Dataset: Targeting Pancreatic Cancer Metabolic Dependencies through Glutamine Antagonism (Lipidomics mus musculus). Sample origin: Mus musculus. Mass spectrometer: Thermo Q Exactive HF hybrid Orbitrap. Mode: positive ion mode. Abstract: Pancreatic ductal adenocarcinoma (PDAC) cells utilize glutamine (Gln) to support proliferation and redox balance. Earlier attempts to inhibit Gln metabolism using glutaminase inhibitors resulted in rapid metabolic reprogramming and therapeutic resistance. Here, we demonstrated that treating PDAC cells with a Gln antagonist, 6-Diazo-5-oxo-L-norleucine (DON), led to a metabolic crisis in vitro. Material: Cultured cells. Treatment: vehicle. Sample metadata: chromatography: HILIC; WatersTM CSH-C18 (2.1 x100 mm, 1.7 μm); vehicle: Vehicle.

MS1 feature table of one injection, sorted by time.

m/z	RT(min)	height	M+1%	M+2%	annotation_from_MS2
351.2504	0.16	4.9e5	20	-
453.3247	0.16	2.8e5	-	-
450.2332	0.19	4.6e7	23	4
455.1878	0.19	1.8e7	23	4
433.2068	0.19	1.2e7	22	3
419.3156	0.19	2.1e6	27	3	C26H43O4+
491.2596	0.19	1.6e6	25	4
406.2070	0.19	1.5e6	20	3
399.3467	0.19	1.1e6	25	3
389.1804	0.19	1.1e6	18	3
478.2642	0.19	6.5e5	25	-
410.2383	0.19	4.2e5	16	3
464.2120	0.19	4.1e5	21	-
471.1622	0.19	3.8e5	20	6
484.1941	0.19	2.6e5	-	-
411.1623	0.19	2.3e5	19	-
448.2181	0.19	2.1e5	-	-
383.2039	0.69	3.0e5	22	2
361.2219	0.69	3.0e5	16	2
403.2327	0.94	1.5e6	22	3
425.2146	0.94	7.3e5	25	-
361.2219	0.94	2.7e5	19	2
664.1171	1.13	2.4e5	22	-
713.0676	1.16	4.0e5	34	78
711.0706	1.16	3.1e5	38	-
355.0634	1.16	2.1e5	22	-
455.1884	1.26	1.4e6	25	3
545.0181	1.26	5.8e5	-	-
463.0148	1.26	4.8e5	-	-
504.0778	1.26	3.9e5	-	-
627.0215	1.26	3.5e5	-	-
359.2401	1.26	3.5e5	20	-
586.0810	1.26	3.1e5	-	-
383.2039	1.26	3.0e5	21	-
572.0653	1.26	2.9e5	-	-
490.0623	1.26	2.4e5	-	-
709.0242	1.26	2.3e5	-	-
433.0045	1.29	1.1e7	10	2
515.0076	1.29	9.5e6	14	3
500.9919	1.29	5.8e6	13	3
597.0107	1.29	5.1e6	15	-
418.9887	1.29	4.4e6	10	-
582.9950	1.29	4.3e6	14	3
448.9784	1.29	3.9e6	10	7
530.9815	1.29	3.2e6	13	7
664.9984	1.29	3.0e6	16	5
679.0139	1.29	2.8e6	20	-
351.0012	1.29	2.5e6	9	-
516.9658	1.29	2.2e6	15	6
747.0012	1.29	2.1e6	20	-
434.9626	1.29	1.8e6	9	6
612.9848	1.29	1.8e6	14	-
366.9751	1.29	1.7e6	9	9
761.0168	1.29	1.7e6	22	-
598.9690	1.29	1.5e6	12	-
829.0043	1.29	1.5e6	21	-
486.9762	1.29	1.4e6	11	-
568.9793	1.29	1.4e6	11	-
680.9722	1.29	1.3e6	-	-
650.9828	1.29	1.3e6	17	-
694.9878	1.29	1.2e6	-	-
814.9887	1.29	1.0e6	21	-
732.9857	1.29	9.9e5	21	-
762.9753	1.29	9.7e5	-	-
843.0198	1.29	8.0e5	19	-
502.9501	1.29	7.0e5	11	-
546.9554	1.29	6.8e5	-	-
776.9910	1.29	6.8e5	-	-
844.9781	1.29	6.7e5	-	-
666.9566	1.29	6.7e5	-	-
464.9523	1.29	6.4e5	-	-
471.1626	1.29	6.3e5	18	5
911.0072	1.29	6.3e5	-	-
830.9626	1.29	6.3e5	-	-
404.9731	1.29	6.2e5	10	-
748.9595	1.29	6.0e5	-	-
584.9532	1.29	5.9e5	-	-
896.9918	1.29	5.8e5	-	-
532.9398	1.29	5.1e5	-	-
978.9948	1.29	4.9e5	22	-
800.9730	1.29	3.9e5	15	-
718.9699	1.29	3.7e5	-	-
696.9462	1.29	3.7e5	-	-
964.9792	1.29	3.6e5	-	-
450.9365	1.29	3.6e5	-	-
628.9588	1.29	3.6e5	-	-
993.0101	1.29	3.5e5	-	-
912.9650	1.29	3.4e5	-	-
614.9431	1.29	3.3e5	-	-
352.9595	1.29	3.3e5	-	-
636.9671	1.29	3.1e5	20	-
882.9761	1.29	3.1e5	-	-
420.9470	1.29	3.0e5	-	-
382.9492	1.29	3.0e5	-	-
898.9499	1.29	2.7e5	-	-
816.9470	1.29	2.5e5	-	-
472.9605	1.29	2.3e5	-	-
554.9637	1.29	2.3e5	-	-
846.9362	1.29	2.2e5	-	-
399.1780	1.29	2.2e5	29	-
734.9439	1.29	2.1e5	-	-
375.2141	1.29	2.1e5	18	-
406.2017	1.46	2.1e5	33	-
477.3801	1.55	5.3e5	29	4
376.2596	1.55	4.3e5	23	2
463.3643	1.55	3.8e5	28	4
393.2861	1.55	2.1e5	24	-
376.3575	1.65	1.0e6	27	3
357.1470	1.70	3.8e5	18	5
371.1628	1.87	4.1e5	19	4
420.3320	1.89	5.5e5	23	3
643.5700	2.05	7.0e5	46	24
667.6144	2.05	5.4e5	46	10
653.5987	2.05	4.3e5	44	10
670.5887	2.05	3.5e5	46	12
385.1784	2.09	3.3e5	21	5
371.2482	2.55	9.2e5	30	4
723.6764	2.64	2.7e6	55	14
709.6609	2.64	2.3e6	53	13
699.6325	2.64	1.7e6	52	28
726.6507	2.64	7.4e5	49	14
767.7025	2.64	3.5e5	56	16
496.3401	2.73	7.8e5	27	4
504.3377	2.82	5.9e5	39	6
455.1886	2.82	2.4e5	23	-
358.3468	2.82	2.2e5	27	4
529.3997	2.84	1.7e6	29	5	C32H53N2O4+
551.3817	2.84	2.5e5	35	6
522.3560	2.86	4.7e5	30	5
537.8792	2.88	3.4e5	16	-
482.3606	3.15	9.2e5	26	4
401.2663	3.15	4.7e5	27	3
537.8792	3.15	4.6e5	18	4
555.8897	3.15	3.0e5	17	-
360.3624	3.17	1.6e6	27	3
420.3320	3.21	1.0e6	24	3
387.2794	3.21	3.9e5	30	4
461.3584	3.21	2.6e5	24	4
440.3158	3.28	1.5e6	30	4
508.3765	3.28	5.5e5	28	5
385.2925	3.36	4.8e5	22	2
360.3621	3.49	3.1e8	28	3	C25H46N [M]+
779.7379	3.49	2.4e5	-	-
520.3686	3.54	4.3e5	42	-
403.2815	3.56	2.3e5	-	-
403.2327	3.58	2.4e5	-	-
524.3713	3.64	1.2e6	30	6
546.3532	3.64	2.1e5	30	-
350.3055	3.73	2.4e5	38	-
398.3054	3.76	2.7e5	-	-
403.2819	3.80	3.1e5	25	-
369.3475	3.82	6.8e5	23	2
382.3103	3.82	2.1e5	29	-
374.3783	3.95	2.7e5	29	3
379.2820	3.97	4.8e5	24	2
510.3922	4.11	2.1e5	26	-
511.2831	4.15	2.2e5	30	4
351.2871	4.33	2.5e5	25	-
391.2843	4.35	3.0e5	-	-
413.3237	4.37	3.7e6	26	3
391.3417	4.37	1.3e6	24	3
408.3685	4.37	2.6e5	22	-
371.3156	4.37	2.2e5	26	-
902.3954	4.43	2.1e5	57	17
439.3396	4.48	1.6e6	29	4
417.3576	4.48	4.4e5	28	4
388.3938	4.50	1.5e6	30	4
352.3211	4.50	4.1e5	25	3
350.3031	4.63	1.1e6	34	3
655.5854	4.81	6.4e5	39	9
383.3132	4.83	2.1e5	19	-
362.3417	4.87	9.9e5	25	3
365.3024	4.94	9.2e6	24	2
707.6162	4.94	3.2e5	52	9
383.2039	4.94	2.2e5	-	-
537.8789	4.98	5.9e5	18	3
397.3787	4.98	5.5e5	26	4
425.3736	4.98	4.2e5	31	4
483.4268	4.98	4.1e5	30	4
447.3557	4.98	2.5e5	28	-
362.3418	5.07	2.3e5	25	-
391.2843	5.31	3.1e6	26	3
413.2663	5.31	1.0e6	27	3
449.3377	5.31	4.9e5	26	4
478.3893	5.31	2.1e5	37	5
371.3154	5.45	6.1e7	25	3
393.2972	5.45	1.7e7	23	3
763.6058	5.45	5.5e6	48	13
388.3419	5.45	2.5e6	32	2
429.3686	5.45	1.6e6	27	3
458.4202	5.45	1.4e6	31	4
416.3732	5.45	9.3e5	18	-
401.3411	5.45	8.7e5	25	-
409.2713	5.45	7.9e5	19	6
430.3890	5.45	6.7e5	23	-
472.4359	5.45	6.0e5	21	-
758.6507	5.45	3.8e5	-	-
793.6318	5.45	3.8e5	52	15
444.4046	5.45	3.4e5	29	-
458.4718	5.47	7.7e5	34	-
353.3026	5.54	3.0e5	23	-
354.3365	5.71	8.2e5	23	3
441.3552	5.74	1.5e6	27	3
419.3731	5.74	4.8e5	27	4
360.3235	5.76	3.2e5	21	3
396.3948	5.76	3.2e5	26	-
449.2658	5.95	2.3e5	28	9
364.3574	6.00	8.4e5	25	4
425.3778	6.17	4.3e5	32	5
460.4149	6.17	3.6e5	33	5
501.4416	6.17	3.4e5	33	5
367.3182	6.39	2.9e6	21	2
453.4050	6.59	2.4e5	28	4
511.4584	6.59	2.2e5	32	5
360.3236	6.61	4.9e5	23	2
650.4762	6.65	2.1e5	38	8
676.4919	6.96	6.4e5	40	9
537.8792	7.13	2.4e5	17	-
838.5596	7.18	2.3e5	49	17
702.5073	7.22	9.2e5	41	10
676.4916	7.61	2.1e5	38	9
424.4260	7.70	2.2e5	28	-
366.3729	7.72	2.2e6	26	3
537.8789	7.79	3.3e5	18	-
555.8894	7.79	2.5e5	17	-
876.5600	8.40	3.2e5	57	16
852.5600	8.44	3.6e5	49	13
575.5033	8.44	2.5e5	44	8
857.5152	8.44	2.4e5	48	-
427.3781	8.57	2.1e5	29	54
675.5437	8.59	1.3e6	43	9
697.5255	8.59	3.1e5	42	8
902.5754	8.62	6.3e5	52	15
907.5306	8.62	3.3e5	51	14
625.5193	8.62	2.5e5	47	10
728.5226	8.64	2.3e5	46	10
678.5071	8.75	4.2e6	40	10	PC 28:0, C36H72NO8P [M+H]+
700.4887	8.75	4.8e5	43	9
804.5542	8.88	2.4e5	49	14
701.5598	8.96	2.3e6	45	10	SM 34:2;O2, C39H77N2O6P [M+H]+
723.5412	8.96	5.6e5	45	10
704.5227	9.07	8.9e6	43	10	PC 30:1, C38H74NO8P [M+H]+
726.5041	9.07	1.2e6	40	9
811.4819	9.07	2.2e5	42	13
754.5383	9.23	4.8e5	47	13
701.5598	9.31	2.9e5	43	10
730.5382	9.40	8.5e6	46	12	PC 32:2, C40H76NO8P [M+H]+
752.5196	9.40	1.1e6	46	8
837.4974	9.40	2.4e5	41	11
677.5592	9.51	2.2e5	39	10
780.5537	9.56	8.2e5	51	13
871.5695	9.82	3.5e5	50	15
893.5514	9.82	2.1e5	57	17
689.5595	9.90	5.9e5	42	9
692.5227	10.06	4.6e5	42	9
688.4914	10.06	2.1e5	41	-
756.5538	10.08	5.7e5	47	12
704.5226	10.08	4.4e5	42	11
780.5539	10.14	2.3e5	45	-
738.5068	10.21	3.0e5	46	-
664.5279	10.30	9.0e5	38	9
718.5385	10.42	1.0e6	44	11
806.5696	10.42	2.1e5	48	13
904.5912	10.45	2.2e5	49	15
836.5439	10.47	3.7e5	61	-
690.5436	10.69	9.6e5	43	9
854.5755	10.69	4.2e5	48	14
577.5190	10.69	3.5e5	40	9
859.5307	10.69	3.0e5	50	15
782.5695	10.73	2.1e5	53	13
744.5540	10.77	7.8e5	46	12
740.5591	10.84	3.1e5	46	10
904.5906	10.95	1.1e6	51	15
880.5909	10.95	8.5e5	51	16
909.5460	10.95	5.7e5	51	16
603.5347	10.95	5.4e5	45	10
627.5348	10.95	5.3e5	48	10
885.5461	10.95	4.7e5	47	-
887.5653	10.95	3.2e5	48	13
863.5643	10.95	2.7e5	51	15
931.5278	10.95	2.4e5	53	13
716.5588	10.97	6.3e5	43	11
762.5279	11.01	9.0e5	45	11
756.5538	11.01	2.9e5	46	12
784.5098	11.03	2.6e5	43	10
730.5384	11.05	2.7e5	42	11
766.5746	11.10	2.2e5	53	12
788.5436	11.12	4.2e5	47	13
812.5439	11.23	4.4e5	47	14
806.5691	11.31	4.9e5	42	11
782.5694	11.31	2.4e5	45	16
756.5533	11.36	3.6e5	45	15
766.5585	11.39	2.1e5	45	27
703.5747	11.41	1.9e7	45	10
725.5561	11.41	5.2e6	45	10
1428.1226	11.41	5.8e5	97	39
741.5300	11.41	3.7e5	49	9
726.0578	11.41	3.3e5	17	-
761.6271	11.41	2.5e5	42	-
1076.8398	11.41	2.0e5	154	-
810.5341	11.43	2.6e5	-	-
706.5382	11.56	6.6e6	43	10	PC 30:0, C38H76NO8P [M+H]+
728.5198	11.56	2.2e6	44	9
764.5909	11.56	5.7e5	42	10
813.4974	11.56	3.2e5	42	11
537.8787	11.56	3.0e5	15	-
832.5848	11.60	4.1e5	53	16
782.5694	11.69	2.6e5	46	11
738.6467	11.75	6.0e5	45	10
690.5434	11.84	5.9e5	41	9
678.5433	11.84	3.0e5	43	9
766.5738	11.91	5.2e5	50	13
754.5349	11.95	3.2e6	45	11
839.5127	11.95	4.3e5	45	13
790.6061	11.95	4.2e5	50	11
732.5536	11.97	2.1e7	45	12
770.5087	11.97	2.6e5	51	10
716.5590	12.06	4.2e5	45	10
792.5898	12.13	3.5e5	47	14
782.5692	12.17	1.6e6	49	14
906.6063	12.17	2.5e5	48	17
804.5509	12.17	2.3e5	51	12
537.8787	12.19	2.6e5	16	-
722.5121	12.26	2.4e5	43	-
704.5589	12.28	4.9e5	46	11
766.5946	12.31	3.8e5	46	12
758.5693	12.33	1.7e7	48	13	PC 34:2, C42H80NO8P [M+H]+
780.5507	12.33	2.6e6	48	11
865.5285	12.33	3.9e5	46	13
816.6220	12.33	3.8e5	46	12
796.5246	12.33	2.4e5	45	-
808.5848	12.51	1.2e6	54	14
705.5907	12.61	4.1e6	44	10	SM 34:0;O2, C39H81N2O6P [M+H]+
727.5725	12.61	1.2e6	40	10
790.5741	12.61	2.8e5	47	13
720.5539	12.61	2.2e5	41	-
834.6005	12.64	2.5e5	50	17
722.5542	12.70	5.8e5	46	10
700.5726	12.70	3.9e5	42	11
690.5072	12.81	2.3e5	40	-
724.5280	12.83	2.3e5	49	12
716.5592	12.94	3.7e5	41	12
740.5229	12.96	5.3e5	45	11
784.5851	13.00	1.3e6	50	14
690.5434	13.03	1.0e6	40	7
746.5696	13.03	3.1e5	-	-
716.5226	13.09	1.3e6	42	10
906.6064	13.09	8.2e5	54	17
911.5616	13.09	4.3e5	58	17
629.5505	13.09	4.1e5	48	11
738.5044	13.09	2.9e5	43	-
889.5797	13.09	2.3e5	48	19
933.5436	13.09	2.1e5	49	18
768.5900	13.09	2.0e5	52	12
792.5899	13.11	1.7e6	51	14	PC O-38:6, C46H82NO7P [M+H]+
814.5719	13.11	2.6e5	51	11
720.5538	13.13	6.7e5	43	11
732.5538	13.13	2.8e5	50	11
766.5380	13.18	1.1e6	48	-
742.5746	13.18	3.5e5	44	-
788.5199	13.18	3.3e5	43	11
808.5853	13.18	2.6e5	56	-
818.6057	13.24	1.4e6	51	14
716.5590	13.26	2.8e6	45	8	PC O-32:2, C40H78NO7P [M+H]+
738.5412	13.26	4.7e5	40	9
753.6130	13.29	8.8e6	46	12
775.5946	13.29	1.4e6	44	9
752.6066	13.29	5.7e5	-	-
860.5725	13.29	2.7e5	40	10
811.6657	13.29	2.6e5	53	-
692.5588	13.31	9.5e6	41	10	PC O-30:0, C38H78NO7P [M+H]+
766.5738	13.31	1.8e6	49	17	PC O-36:5, C44H80NO7P [M+H]+
784.5844	13.31	1.5e6	53	14
748.5275	13.31	1.5e6	55	12
714.5406	13.31	1.3e6	42	-
770.5088	13.31	3.4e5	54	9
788.5558	13.31	2.8e5	56	17
806.5660	13.31	2.6e5	43	-
750.6118	13.31	2.5e5	37	-
746.5693	13.34	3.2e6	46	11
768.5508	13.34	4.7e5	45	8
865.5796	13.36	6.7e5	51	14
882.6061	13.39	1.7e6	53	14	PI 36:1, C45H85O13P [M+NH4]+
605.5503	13.39	1.3e6	41	9
887.5612	13.39	1.0e6	50	15
792.5897	13.39	8.8e5	54	-
742.5756	13.39	4.1e5	-	-
909.5433	13.39	4.0e5	48	13
810.6002	13.45	8.6e5	58	14
774.5430	13.45	5.4e5	50	-
794.5664	13.47	3.7e5	46	-
724.5686	13.47	2.5e5	43	-
702.5883	13.47	2.4e5	53	-
742.5381	13.47	2.4e5	50	-
718.5745	13.49	2.6e7	45	11
740.5561	13.49	3.0e6	47	-	C40H80NNaO7P+
772.5847	13.49	2.8e6	44	11	C43H83NO8P+
776.6271	13.49	1.7e6	43	12
834.5226	13.49	3.6e5	53	11
830.6377	13.49	2.1e5	58	-
